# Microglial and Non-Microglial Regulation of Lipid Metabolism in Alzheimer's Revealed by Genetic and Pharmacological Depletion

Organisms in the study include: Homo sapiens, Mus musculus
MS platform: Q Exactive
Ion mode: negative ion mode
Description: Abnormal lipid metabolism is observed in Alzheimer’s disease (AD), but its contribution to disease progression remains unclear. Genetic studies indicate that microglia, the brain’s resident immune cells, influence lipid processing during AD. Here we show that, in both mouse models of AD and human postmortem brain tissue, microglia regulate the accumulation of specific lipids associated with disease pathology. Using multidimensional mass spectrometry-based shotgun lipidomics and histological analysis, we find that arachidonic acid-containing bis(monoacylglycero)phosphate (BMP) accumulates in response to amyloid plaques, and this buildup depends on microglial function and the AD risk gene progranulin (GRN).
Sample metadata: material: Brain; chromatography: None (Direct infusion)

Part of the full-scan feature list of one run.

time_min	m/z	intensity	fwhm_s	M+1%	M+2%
0.44	820.849	4.8e4	3	-	-
0.46	824.527	5.6e4	3	-	-
0.47	835.577	7.3e4	9	-	-
0.47	976.925	6.8e4	3	-	-
0.47	809.606	5.7e4	4	-	-
0.47	582.233	5.6e4	4	-	-
0.48	933.495	7.6e4	7	-	-
0.48	877.586	6.9e4	11	-	-
0.48	605.470	5.9e4	3	-	-
0.48	846.615	5.3e4	6	-	-
0.49	626.525	6.8e4	5	-	-
0.51	919.596	6.1e4	9	-	-
0.51	852.524	6.5e4	5	-	-
0.51	876.482	6.2e4	3	-	-
0.52	655.504	7.6e4	3	-	-
0.52	714.504	5.5e4	5	-	-
0.52	685.550	5.1e4	4	-	-
0.53	843.590	7.5e4	20	-	-
0.56	861.545	7.3e4	6	-	-
0.58	785.443	6.5e4	4	-	-
0.58	815.515	6.1e4	4	-	-
0.58	923.608	5.5e4	5	-	-
0.58	804.934	6.2e4	3	-	-
0.58	588.952	6.1e4	4	-	-
0.59	725.934	7.8e4	4	-	-
0.59	886.441	7.4e4	5	-	-
0.59	680.571	7.4e4	6	-	-
0.59	782.405	7.2e4	13	-	-
0.59	901.539	6.5e4	6	-	-
0.60	876.525	7.6e4	15	-	-
0.60	835.574	7.3e4	5	-	-
0.60	786.847	7.0e4	8	-	-
0.60	526.954	6.5e4	4	-	-
0.60	741.499	5.9e4	10	-	-
0.64	791.596	7.6e4	9	-	-
0.64	958.917	7.0e4	10	-	-
0.64	529.310	7.5e4	15	-	-
0.64	867.517	6.2e4	7	-	-
0.65	816.545	6.7e4	4	-	-
0.65	849.593	6.7e4	4	-	-
0.65	795.593	5.6e4	5	-	-
0.66	588.952	7.7e4	5	-	-
0.66	942.922	7.7e4	6	-	-
0.67	902.634	6.1e4	3	-	-
0.67	873.593	6.0e4	3	-	-
0.67	576.951	5.9e4	2	-	-
0.70	590.497	7.5e4	12	-	-
0.70	680.571	7.0e4	10	-	-
0.70	768.455	5.6e4	5	-	-
0.71	827.555	6.5e4	3	-	-
0.71	861.545	7.7e4	11	-	-
0.71	872.633	7.1e4	10	-	-
0.72	819.609	6.7e4	8	-	-
0.73	859.657	5.0e4	5	-	-
0.74	904.514	7.5e4	3	-	-
0.74	849.571	6.9e4	9	-	-
0.74	709.939	6.8e4	3	-	-
0.74	877.585	6.6e4	6	-	-
0.75	815.515	6.5e4	9	-	-
0.75	791.596	6.1e4	5	-	-
0.76	968.939	7.3e4	3	-	-
0.76	529.310	6.4e4	4	-	-
0.76	852.638	6.3e4	4	-	-
0.76	750.480	6.0e4	5	-	-
0.78	870.617	7.5e4	5	-	-
0.79	873.592	7.2e4	12	-	-
0.79	849.592	7.1e4	9	-	-
0.80	884.470	7.2e4	5	-	-
0.80	819.570	7.2e4	8	-	-
0.80	596.353	6.1e4	3	-	-
0.80	760.944	5.7e4	6	-	-
0.81	768.455	6.4e4	4	-	-
0.81	685.550	6.0e4	3	-	-
0.82	802.493	7.3e4	8	-	-
0.83	856.495	7.5e4	3	-	-
0.83	568.436	6.7e4	14	-	-
0.85	861.545	7.8e4	7	-	-
0.85	903.520	7.7e4	6	-	-
0.85	761.486	6.8e4	4	-	-
0.85	778.533	7.8e4	6	-	-
0.86	776.495	7.6e4	7	-	-
0.86	501.963	7.1e4	8	-	-
0.86	775.931	6.8e4	7	-	-
0.87	870.924	7.3e4	5	-	-
0.87	970.917	7.1e4	4	-	-
0.87	844.481	7.0e4	6	-	-
0.87	820.638	6.9e4	4	-	-
0.87	968.939	6.8e4	5	-	-
0.88	719.537	6.2e4	8	-	-
0.89	847.501	7.0e4	5	-	-
0.90	654.556	7.8e4	4	-	-
0.91	740.423	7.0e4	9	-	-
0.91	857.535	6.7e4	9	-	-
0.91	852.524	5.1e4	5	-	-
0.92	898.484	7.1e4	21	-	-
0.92	804.933	6.5e4	4	-	-
0.93	867.517	7.1e4	5	-	-
0.94	501.963	6.6e4	4	-	-
0.94	888.502	6.5e4	5	-	-
0.94	808.678	5.6e4	3	-	-
0.95	848.563	7.4e4	5	-	-
0.95	750.480	6.3e4	6	-	-
0.98	860.470	7.3e4	4	-	-
0.98	590.497	7.1e4	8	-	-
0.98	604.513	7.1e4	3	-	-
0.98	816.545	6.9e4	4	-	-
0.99	864.612	7.3e4	9	-	-
1.00	884.470	7.8e4	15	-	-
1.00	902.634	7.2e4	13	-	-
1.01	588.952	7.2e4	3	-	-
1.01	672.877	7.1e4	7	-	-
1.02	684.471	7.3e4	4	-	-
1.04	821.606	7.8e4	8	-	-
1.04	786.498	7.5e4	7	-	-
1.06	833.501	7.3e4	5	-	-
1.06	945.501	7.2e4	5	-	-
1.07	613.493	6.0e4	5	-	-
1.09	810.595	7.4e4	15	-	-
1.10	819.571	7.1e4	17	-	-
1.10	851.570	6.3e4	4	-	-
1.11	904.513	7.7e4	8	-	-
1.12	837.471	7.4e4	6	-	-
1.13	685.587	7.2e4	4	-	-
1.13	905.516	5.9e4	2	-	-
1.13	830.587	5.8e4	6	-	-
1.14	755.497	7.5e4	11	-	-
1.16	879.496	7.7e4	10	-	-
1.17	819.609	7.7e4	7	-	-
1.17	886.441	5.7e4	2	-	-
1.18	821.465	7.5e4	12	-	-
1.19	740.515	7.3e4	4	-	-
1.20	825.928	7.7e4	5	-	-
1.20	874.603	7.0e4	6	-	-
1.20	840.638	5.6e4	5	-	-
1.21	588.952	6.7e4	5	-	-
1.21	808.543	6.3e4	5	-	-
1.22	795.594	6.9e4	7	-	-
1.22	768.455	6.5e4	9	-	-
1.22	684.471	5.9e4	5	-	-
1.22	566.951	5.7e4	4	-	-
1.23	916.506	7.6e4	11	-	-
1.23	659.943	7.2e4	7	-	-
1.23	703.543	7.1e4	7	-	-
1.24	599.316	7.6e4	3	-	-
1.24	821.465	6.3e4	3	-	-
1.26	867.518	6.7e4	3	-	-
1.26	680.571	6.6e4	5	-	-
1.27	808.678	7.1e4	4	-	-
1.27	851.570	7.1e4	6	-	-
1.27	741.500	6.7e4	7	-	-
1.27	709.940	6.5e4	3	-	-
1.28	742.936	7.7e4	18	-	-
1.28	934.937	7.0e4	6	-	-
1.28	613.493	5.5e4	5	-	-
1.30	837.472	6.0e4	5	-	-
1.32	655.504	7.8e4	6	-	-
1.32	776.477	7.4e4	4	-	-
1.33	770.565	7.7e4	5	-	-
1.33	640.343	6.5e4	3	-	-
1.33	822.631	6.7e4	5	-	-
1.34	782.405	7.4e4	7	-	-
1.37	870.924	5.7e4	5	-	-
1.38	874.603	7.5e4	9	-	-
1.38	919.596	7.3e4	9	-	-
1.39	809.561	7.4e4	3	-	-
1.39	906.592	7.4e4	7	-	-
1.39	703.543	6.9e4	6	-	-
1.39	903.520	5.8e4	4	-	-
1.40	890.680	7.1e4	6	-	-
1.40	947.580	5.8e4	3	-	-
1.41	819.571	7.2e4	7	-	-
1.41	718.525	6.6e4	5	-	-
1.42	656.572	7.0e4	5	-	-
1.42	835.573	6.5e4	12	-	-
1.43	843.590	7.6e4	19	-	-
1.44	740.515	7.6e4	3	-	-
1.44	529.309	6.6e4	15	-	-
1.45	747.432	7.8e4	4	-	-
1.45	886.920	7.4e4	12	-	-
1.47	953.835	7.3e4	6	-	-
1.48	824.528	7.0e4	4	-	-
1.49	821.606	7.2e4	7	-	-
1.51	770.565	7.4e4	6	-	-
1.51	889.668	7.3e4	4	-	-
1.51	725.528	6.5e4	2	-	-
1.53	761.485	6.4e4	6	-	-
1.54	628.379	7.4e4	13	-	-
1.54	822.478	6.0e4	3	-	-
1.56	886.441	7.3e4	3	-	-
1.56	819.571	6.9e4	4	-	-
1.57	576.951	7.6e4	9	-	-
1.58	887.843	7.2e4	4	-	-
1.59	934.937	7.1e4	17	-	-
1.59	604.476	6.9e4	4	-	-
1.59	726.942	5.3e4	4	-	-
1.60	784.440	7.7e4	12	-	-
1.60	913.576	6.5e4	5	-	-
1.60	629.373	6.2e4	4	-	-
1.60	778.532	6.1e4	5	-	-
1.60	849.571	6.3e4	8	-	-
1.61	776.939	7.4e4	2	-	-
1.61	791.596	7.1e4	3	-	-
1.61	529.309	6.6e4	10	-	-
1.62	919.595	7.2e4	4	-	-
1.62	889.668	7.2e4	13	-	-
1.63	739.391	6.9e4	9	-	-
1.63	675.938	6.0e4	4	-	-
1.64	858.924	6.2e4	3	-	-
1.65	760.945	5.8e4	5	-	-
1.67	866.498	7.4e4	3	-	-
1.67	702.467	7.6e4	5	-	-
1.67	886.504	6.5e4	8	-	-
1.69	886.441	6.4e4	4	-	-
1.70	626.525	6.6e4	5	-	-
1.71	821.606	6.9e4	7	-	-
1.72	852.524	7.0e4	7	-	-
1.72	591.399	6.6e4	12	-	-
1.73	852.639	7.0e4	6	-	-
1.74	873.593	7.6e4	7	-	-
1.74	864.612	7.5e4	17	-	-
1.74	753.559	7.1e4	5	-	-
1.74	807.503	6.8e4	5	-	-
1.74	566.951	5.5e4	14	-	-
1.75	860.470	6.5e4	7	-	-
1.77	868.945	7.7e4	7	-	-
1.77	725.934	7.4e4	3	-	-
1.77	958.917	6.7e4	5	-	-
1.77	576.951	6.4e4	5	-	-
1.78	919.596	6.9e4	5	-	-
1.79	588.952	6.8e4	12	-	-
1.79	810.941	6.4e4	4	-	-
1.81	875.924	7.4e4	3	-	-
1.81	704.941	5.9e4	5	-	-
1.82	810.538	7.7e4	4	-	-
1.83	910.933	6.5e4	5	-	-
1.83	862.550	6.3e4	4	-	-
1.84	629.373	6.9e4	8	-	-
1.84	696.476	5.4e4	7	-	-
1.85	906.593	6.1e4	4	-	-
1.86	808.678	7.4e4	20	-	-
1.86	821.606	6.8e4	6	-	-
1.86	804.934	6.6e4	4	-	-
1.86	903.520	6.1e4	4	-	-
1.87	835.575	6.3e4	3	-	-
1.88	703.543	7.4e4	7	-	-
1.88	591.399	7.2e4	9	-	-
1.88	529.310	6.5e4	3	-	-
1.88	852.523	6.4e4	3	-	-
1.88	923.608	6.0e4	8	-	-
1.89	889.668	6.5e4	5	-	-
1.90	791.596	6.5e4	5	-	-
1.91	810.538	7.5e4	6	-	-
1.91	837.472	5.7e4	3	-	-
1.92	810.941	6.2e4	3	-	-
1.92	672.877	6.0e4	6	-	-
1.93	860.550	6.6e4	5	-	-
1.94	680.507	7.6e4	13	-	-
1.94	851.522	7.3e4	7	-	-
1.94	782.405	7.2e4	13	-	-
1.94	902.634	6.6e4	7	-	-
1.94	604.947	5.8e4	4	-	-
1.95	753.558	6.5e4	9	-	-
1.95	921.925	5.9e4	7	-	-
1.95	851.653	5.2e4	5	-	-
1.96	590.497	7.4e4	8	-	-
1.97	604.476	6.2e4	9	-	-
1.98	879.497	7.1e4	10	-	-
1.98	898.485	6.9e4	5	-	-
1.98	740.424	6.8e4	6	-	-
2.00	889.668	7.4e4	8	-	-
2.01	904.512	7.5e4	5	-	-
2.01	529.309	7.0e4	5	-	-
2.02	820.638	6.3e4	7	-	-
2.02	760.944	5.8e4	3	-	-
2.02	835.577	5.8e4	6	-	-
2.03	884.469	7.8e4	13	-	-
2.03	887.843	7.7e4	15	-	-
2.03	910.934	7.1e4	10	-	-
2.04	819.609	7.6e4	5	-	-
2.04	835.605	7.6e4	6	-	-
2.04	620.942	7.0e4	10	-	-
2.06	845.606	7.3e4	8	-	-
2.06	738.537	6.4e4	4	-	-
2.08	860.470	5.7e4	4	-	-
2.09	864.612	7.3e4	5	-	-
2.09	782.602	6.1e4	4	-	-
2.10	567.443	7.2e4	10	-	-
2.10	760.944	5.4e4	4	-	-
2.10	770.932	5.4e4	5	-	-
2.11	804.933	6.9e4	7	-	-
2.11	852.523	6.8e4	3	-	-
2.12	904.594	6.3e4	4	-	-
2.15	613.493	6.8e4	7	-	-
2.17	945.501	7.7e4	5	-	-
2.18	876.482	7.8e4	7	-	-
2.18	740.515	6.3e4	6	-	-
2.19	820.538	6.5e4	5	-	-
2.20	884.444	7.6e4	10	-	-
2.21	753.559	7.8e4	4	-	-
2.21	872.516	7.0e4	10	-	-
2.21	851.588	6.9e4	5	-	-
2.22	876.524	7.4e4	32	-	-
2.22	877.668	6.9e4	3	-	-
2.22	629.373	6.9e4	5	-	-
2.22	873.592	7.2e4	3	-	-
2.22	588.952	7.2e4	8	-	-
2.23	861.544	7.0e4	3	-	-
2.23	886.503	6.6e4	6	-	-
2.23	816.544	6.4e4	5	-	-
2.24	529.309	6.7e4	6	-	-
2.25	866.499	7.7e4	4	-	-
2.25	802.493	7.7e4	5	-	-
2.27	808.543	6.5e4	3	-	-
2.28	904.926	7.7e4	3	-	-
2.28	745.414	7.1e4	11	-	-
2.28	808.927	6.2e4	7	-	-
2.28	685.587	5.8e4	4	-	-
2.29	824.527	7.7e4	8	-	-
2.29	709.940	7.4e4	9	-	-
2.29	628.379	7.2e4	22	-	-
2.29	565.366	6.0e4	4	-	-
2.29	753.558	7.8e4	10	-	-
2.29	851.570	7.5e4	19	-	-
2.29	680.571	7.2e4	7	-	-
2.29	874.602	6.9e4	8	-	-
2.29	599.317	6.1e4	5	-	-
2.29	696.477	6.0e4	7	-	-
2.30	780.581	7.3e4	8	-	-
2.31	650.400	7.2e4	4	-	-
2.31	704.941	6.7e4	4	-	-
2.31	856.533	6.6e4	5	-	-
2.31	596.353	6.4e4	8	-	-
2.32	501.278	7.3e4	22	-	-
2.33	856.496	7.4e4	4	-	-
2.34	876.482	7.7e4	7	-	-
2.34	786.498	7.4e4	6	-	-
2.34	604.476	7.3e4	4	-	-
2.34	810.539	7.1e4	3	-	-
2.35	529.309	7.1e4	3	-	-
2.36	889.668	6.8e4	4	-	-
2.37	629.373	7.5e4	10	-	-
2.37	851.570	7.4e4	5	-	-
2.38	714.503	7.3e4	5	-	-
2.38	903.520	6.4e4	5	-	-
2.39	849.593	6.4e4	5	-	-
2.39	852.524	6.4e4	4	-	-
2.41	898.504	7.8e4	29	-	-
2.41	970.917	7.1e4	3	-	-
2.42	821.606	6.5e4	6	-	-
2.42	529.309	6.7e4	5	-	-
2.42	932.491	6.4e4	6	-	-
2.43	916.506	7.7e4	8	-	-
2.44	904.513	6.7e4	5	-	-
2.44	791.596	6.6e4	11	-	-
2.45	902.634	6.4e4	5	-	-
2.47	781.567	6.5e4	4	-	-
2.48	741.500	6.5e4	4	-	-
2.49	908.920	7.3e4	7	-	-
2.49	740.515	6.5e4	4	-	-
2.50	903.520	6.4e4	5	-	-
2.53	870.618	6.2e4	4	-	-
2.53	676.945	5.8e4	5	-	-
2.54	860.469	7.4e4	7	-	-
2.54	822.477	6.1e4	4	-	-
2.56	776.494	7.6e4	33	-	-
2.57	654.556	6.6e4	9	-	-
2.58	815.722	6.9e4	16	-	-
2.61	815.515	6.9e4	9	-	-
2.62	802.493	7.7e4	5	-	-
2.62	893.617	7.7e4	3	-	-
2.64	855.519	7.2e4	5	-	-
2.66	739.390	7.5e4	5	-	-
2.67	864.612	7.8e4	9	-	-
2.67	625.941	7.0e4	2	-	-
2.68	810.538	7.3e4	2	-	-
2.68	837.472	6.0e4	3	-	-
2.68	877.668	5.3e4	3	-	-
2.70	838.536	7.6e4	5	-	-
2.70	606.886	7.0e4	5	-	-
2.70	740.423	6.7e4	10	-	-
2.70	916.506	6.6e4	7	-	-
2.70	770.565	7.0e4	5	-	-
2.71	604.947	7.5e4	3	-	-
2.74	501.278	7.6e4	5	-	-
2.74	577.259	5.4e4	5	-	-
2.75	596.353	7.0e4	5	-	-
2.76	533.234	7.5e4	4	-	-
2.76	844.482	5.6e4	3	-	-
2.76	856.496	7.4e4	3	-	-
2.76	818.605	7.2e4	6	-	-
2.76	919.596	6.4e4	3	-	-
2.76	590.497	6.2e4	5	-	-
2.77	730.562	7.8e4	21	-	-
2.78	876.482	7.5e4	6	-	-
2.80	858.923	7.4e4	9	-	-
2.80	918.830	7.3e4	6	-	-
2.80	904.513	7.2e4	5	-	-
2.81	851.570	7.0e4	4	-	-
2.81	866.499	6.4e4	3	-	-
2.82	856.533	7.2e4	5	-	-
